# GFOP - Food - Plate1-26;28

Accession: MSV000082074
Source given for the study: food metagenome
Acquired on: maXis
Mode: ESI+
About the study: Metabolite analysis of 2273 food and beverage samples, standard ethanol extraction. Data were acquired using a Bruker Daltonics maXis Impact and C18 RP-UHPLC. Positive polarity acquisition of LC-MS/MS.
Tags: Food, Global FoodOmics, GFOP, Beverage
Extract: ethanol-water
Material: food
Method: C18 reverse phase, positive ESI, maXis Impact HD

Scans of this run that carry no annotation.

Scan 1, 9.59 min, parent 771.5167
337.2751/999, 599.5042/345, 184.0732/310, 338.2765/263, 600.5060/121, 339.2850/71, 615.4942/41, 306.2790/38, 491.3737/35, 710.5181/32

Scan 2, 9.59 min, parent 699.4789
699.4759/999, 696.6307/143, 184.0712/117, 697.6352/88, 568.5513/72, 601.5158/69, 311.2938/63, 679.6147/63, 569.5515/61, 602.5129/52, 603.5435/52

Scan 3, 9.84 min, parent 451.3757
451.3754/999

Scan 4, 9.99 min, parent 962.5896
962.5892/999, 681.3451/55, 683.3624/46, 684.3607/20, 682.3464/16, 337.2721/12, 799.5166/12, 335.2592/10

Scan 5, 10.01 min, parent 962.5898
962.5903/999, 683.3605/67, 681.3467/60, 684.3583/27, 682.3460/25, 799.5323/13

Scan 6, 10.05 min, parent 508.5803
508.5815/999, 507.3176/30

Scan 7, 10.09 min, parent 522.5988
522.5976/999, 520.5859/57, 184.0721/32, 270.3140/25, 520.5417/21

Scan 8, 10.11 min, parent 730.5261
184.0736/999, 727.9710/748, 727.4697/719, 728.4731/434, 591.4973/328, 592.5010/151, 728.9758/133, 575.5034/132, 117.0908/111, 704.4678/82, 313.2715/69, 730.5316/67, 631.4944/54, 175.1329/53, 115.0737/52, 589.5284/51, 99.0814/50, 576.4884/50, 184.0417/45, 447.2927/43, 467.3616/43, 621.4252/40, 233.1821/38, 590.5236/38, 727.3685/38, 108.0858/38, 185.0767/37, 149.1342/37, 157.1220/37, 285.2404/37, 353.2667/37, 602.5303/37

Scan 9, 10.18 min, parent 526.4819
523.5993/999, 524.6078/349, 262.2513/219, 508.4728/188, 280.2651/142, 298.2704/117, 490.4635/63, 509.4811/63, 282.2719/50, 522.5909/47, 381.3412/46

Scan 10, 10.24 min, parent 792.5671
184.0733/999, 519.2927/682, 335.2585/555, 336.2611/141, 261.2198/110, 520.2960/107, 595.4700/69, 185.0768/65, 792.5655/65, 337.2734/58, 613.4810/47, 149.1317/43, 457.2325/41, 597.4829/32, 161.1324/31, 497.3036/30, 662.4367/30

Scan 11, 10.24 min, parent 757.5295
184.0730/999, 580.5297/419, 457.2327/251, 598.5394/211, 280.2620/148, 755.4536/133, 262.2523/114, 337.2736/105, 619.4725/101, 298.2751/98, 562.5213/97, 581.5319/95, 164.0081/75, 335.2567/72, 438.2874/70, 599.5432/66, 306.2781/64, 597.4856/61, 717.4514/60, 300.2853/52, 601.5175/50, 467.3050/50, 583.3825/46, 525.3535/46, 185.0754/45, 409.7666/45, 316.2857/44, 544.5067/42, 261.2212/41, 135.1166/41, 380.2506/41, 409.2644/41, 599.4982/40, 263.2368/38, 447.2937/38, 620.4683/38

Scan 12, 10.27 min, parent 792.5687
184.0734/999, 519.2954/150, 335.2571/145, 792.5770/98, 457.2316/65, 185.0748/62, 662.4388/61, 758.5691/35, 337.2725/35, 195.0036/33

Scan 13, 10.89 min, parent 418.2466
151.0747/999, 416.3656/230, 150.0675/192, 191.1063/179, 152.0795/148, 177.0889/58, 123.0799/46, 164.0817/40

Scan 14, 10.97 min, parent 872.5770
872.5744/999, 593.2756/33, 475.2847/33, 533.3298/28, 649.4119/28, 707.4606/28, 765.5009/27, 591.3690/22, 802.5345/21, 417.2425/21, 184.0736/19, 157.1203/19, 849.5677/17, 99.0801/16, 870.5845/16, 200.1243/16, 823.5450/16, 87.0445/16, 870.0953/14, 743.4591/13, 115.0723/12, 175.1319/12, 708.4589/11, 534.3453/11, 850.0726/11, 476.2853/11, 766.4991/9, 359.2032/8, 594.2780/8

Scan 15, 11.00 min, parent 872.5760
872.5735/999, 593.2726/42, 649.4108/41, 475.2874/29, 591.3697/29, 533.3298/27, 99.0802/27, 184.0697/24, 707.4512/23, 823.5425/19, 870.1244/19, 802.5329/18, 765.5043/17, 849.5692/16, 870.6018/16, 594.2803/15, 531.2379/15, 803.5447/15, 203.1263/14, 417.2434/13, 476.2821/13, 850.5778/13, 87.0434/12, 871.0705/12, 175.1324/11, 347.1637/11, 592.2584/11, 200.1215/11, 418.2456/11

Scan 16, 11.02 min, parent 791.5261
791.5266/999, 535.2930/95, 184.0739/78, 511.2891/63, 789.5531/49, 615.4929/40, 536.2899/33, 337.2743/32, 601.5182/25, 473.1591/22, 512.2869/21, 507.2972/18, 339.2935/17, 780.5557/14, 313.2772/13, 616.4930/12, 185.0792/11, 781.5677/11, 599.5220/10, 483.2915/9

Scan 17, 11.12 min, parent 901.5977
901.5964/999, 305.9809/72, 707.4482/35, 475.2892/34, 533.3287/34, 591.3748/24, 899.6063/24, 417.2411/23, 306.9820/21, 87.0452/21, 899.1140/18, 649.4160/18, 99.0798/16, 261.1715/15, 765.4913/15, 823.5491/13, 157.1251/12, 359.2032/11, 175.1323/10, 878.5888/10, 650.4161/10, 200.1235/10, 881.5725/10, 184.0749/9, 708.4517/9, 592.3743/9, 417.2053/8

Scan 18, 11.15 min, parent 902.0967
902.0989/999, 305.9834/45, 707.4605/30, 649.4127/21, 475.2892/19, 533.3304/18, 200.1237/17, 765.4966/16, 229.1413/15, 476.2912/14, 899.6212/13, 881.5601/12, 417.2445/12, 591.3752/12, 823.5340/10, 824.5314/10, 736.4974/10, 359.2056/10, 184.0749/9, 708.4756/9, 900.1240/9, 157.1170/8, 305.9523/8, 87.0457/8, 592.3806/8, 341.2011/8, 640.5779/8, 766.4958/8, 879.6097/8, 534.3411/8

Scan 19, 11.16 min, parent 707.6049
707.6058/999, 705.5891/132, 705.4808/36, 101.0701/32

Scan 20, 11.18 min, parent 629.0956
629.0937/999, 585.5381/35, 626.4118/29, 447.2918/28

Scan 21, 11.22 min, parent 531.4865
531.4871/999, 529.3568/25

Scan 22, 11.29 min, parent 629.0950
629.0945/999, 337.1643/53, 263.2318/28, 360.3322/27, 496.3330/26, 121.0996/24, 133.1010/22, 622.4199/22, 409.2634/20, 612.7499/20, 318.3087/19

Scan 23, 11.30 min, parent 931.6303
931.6284/999, 762.5059/41, 763.5075/32, 533.3293/27, 649.4171/25, 200.1189/23, 823.5248/21, 765.5187/21, 417.2378/21, 928.6378/18, 87.0451/18, 907.6225/18, 475.2984/16, 930.0558/16, 591.3488/16, 707.4564/15, 929.1459/15, 229.1419/15, 476.2892/15, 186.1268/14, 184.0732/13, 783.8688/13

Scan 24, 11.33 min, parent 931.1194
931.1195/999, 762.5010/51, 533.3350/23, 765.4996/22, 87.0451/21, 591.3777/20, 707.4488/19, 417.2449/18, 763.5045/16, 649.4195/16, 823.5437/15, 928.6354/15, 929.1412/13, 650.4213/13, 475.2905/12, 708.4600/12, 621.4951/12, 157.1218/12, 908.6348/12, 233.1760/11, 359.1924/11, 764.5058/11, 200.1247/10, 599.4989/10, 164.0077/10, 907.6221/10, 929.6080/10

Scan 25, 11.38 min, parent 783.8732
184.0732/999, 783.8721/799, 780.5551/116, 781.5547/87, 185.0759/69, 146.9815/40, 597.4871/35, 721.4790/33

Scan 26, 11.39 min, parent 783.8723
184.0729/999, 783.8716/896, 780.5569/105, 781.5560/77, 185.0766/68, 597.4861/37, 146.9811/35

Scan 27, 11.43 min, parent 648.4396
648.4403/999, 389.2459/25, 645.5082/17, 467.3075/15, 632.4124/15, 409.2649/14, 505.3333/14

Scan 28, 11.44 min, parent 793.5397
793.5427/999, 537.3102/66, 195.0022/52, 791.5678/48, 511.2923/47, 512.2963/33, 538.3044/33, 339.2906/31, 467.3078/28, 617.5133/28, 496.3300/24, 789.8610/21, 438.2825/21, 618.5227/21, 447.2873/20, 199.0163/20, 597.4974/20

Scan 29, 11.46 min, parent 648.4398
648.4409/999, 447.2899/20, 505.3361/17, 313.1942/12, 438.2873/11, 632.0936/11, 389.2480/10, 233.1738/10, 645.4464/10

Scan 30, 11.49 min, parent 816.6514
636.5910/999, 654.6065/540, 637.5941/442, 280.2637/365, 814.5345/362, 815.0385/273, 655.6065/257, 262.2518/240, 618.5868/174, 298.2719/167, 184.0741/138, 619.5806/95, 535.2877/93, 263.2469/91, 539.3199/90, 356.3565/77, 656.6134/64, 643.5212/63, 814.4712/60, 638.6005/54, 220.0352/51, 398.3650/48, 316.2869/39, 357.3624/38
